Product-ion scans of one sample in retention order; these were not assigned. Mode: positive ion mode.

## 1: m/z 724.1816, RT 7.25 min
```text
87.038 : 61.8
108.081 : 65.5
117.085 : 86.9
137.103 : 39.7
157.115 : 35.6
175.129 : 100.0
233.173 : 50.6
244.166 : 40.8
425.311 : 36.0
663.450 : 55.1
```

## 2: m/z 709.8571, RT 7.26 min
```text
99.074 : 19.9
108.081 : 25.8
115.070 : 16.9
117.086 : 26.4
166.124 : 24.6
175.131 : 21.2
186.122 : 16.1
365.135 : 100.0
366.135 : 21.8
447.295 : 20.8
```

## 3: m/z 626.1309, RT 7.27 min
```text
541.010 : 4.4
622.029 : 15.2
623.031 : 100.0
624.034 : 16.8
```

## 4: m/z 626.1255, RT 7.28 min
```text
541.006 : 3.6
622.025 : 10.9
623.031 : 100.0
624.031 : 19.5
```

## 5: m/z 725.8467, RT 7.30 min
```text
87.039 : 67.3
101.090 : 49.8
117.085 : 74.3
137.104 : 39.3
166.127 : 51.1
175.129 : 100.0
233.177 : 59.4
663.444 : 79.1
664.454 : 41.5
679.459 : 46.3
```

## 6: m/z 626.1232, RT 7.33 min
```text
108.082 : 4.3
117.086 : 5.6
166.122 : 4.2
245.934 : 6.1
246.922 : 4.9
289.938 : 4.5
541.008 : 5.7
622.028 : 15.3
623.032 : 100.0
624.035 : 21.3
```

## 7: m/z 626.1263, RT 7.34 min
```text
108.081 : 3.3
117.086 : 5.9
137.103 : 3.5
175.128 : 6.9
245.935 : 5.5
247.934 : 3.4
541.007 : 7.4
622.029 : 15.2
623.032 : 100.0
624.034 : 17.0
```

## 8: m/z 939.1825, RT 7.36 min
```text
101.090 : 40.5
117.086 : 100.0
157.121 : 36.5
159.136 : 30.3
175.129 : 83.1
233.177 : 51.0
262.200 : 40.8
291.214 : 62.1
320.239 : 27.1
349.254 : 44.6
```

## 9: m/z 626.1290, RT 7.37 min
```text
108.082 : 10.7
117.087 : 9.6
137.102 : 7.1
166.126 : 6.2
175.128 : 7.4
245.937 : 5.6
541.007 : 6.5
622.028 : 16.2
623.032 : 100.0
624.034 : 19.0
```

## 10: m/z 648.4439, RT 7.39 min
```text
157.118 : 3.4
175.131 : 3.1
233.176 : 3.5
337.104 : 100.0
338.107 : 12.9
648.441 : 39.2
```

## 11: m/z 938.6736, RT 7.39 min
```text
99.075 : 38.5
117.085 : 64.5
166.122 : 34.2
175.132 : 99.0
204.154 : 49.3
233.178 : 100.0
262.194 : 58.2
291.217 : 71.0
291.717 : 35.9
349.259 : 53.6
```

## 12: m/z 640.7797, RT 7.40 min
```text
117.086 : 56.1
157.119 : 41.1
186.119 : 48.0
233.173 : 36.1
247.827 : 100.0
325.199 : 47.4
409.265 : 39.3
447.296 : 53.0
467.302 : 36.1
496.328 : 43.0
```

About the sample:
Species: Homo sapiens
Acquired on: maXis
Material: skin
Clinical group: healthy
Study: DrugMetabolism
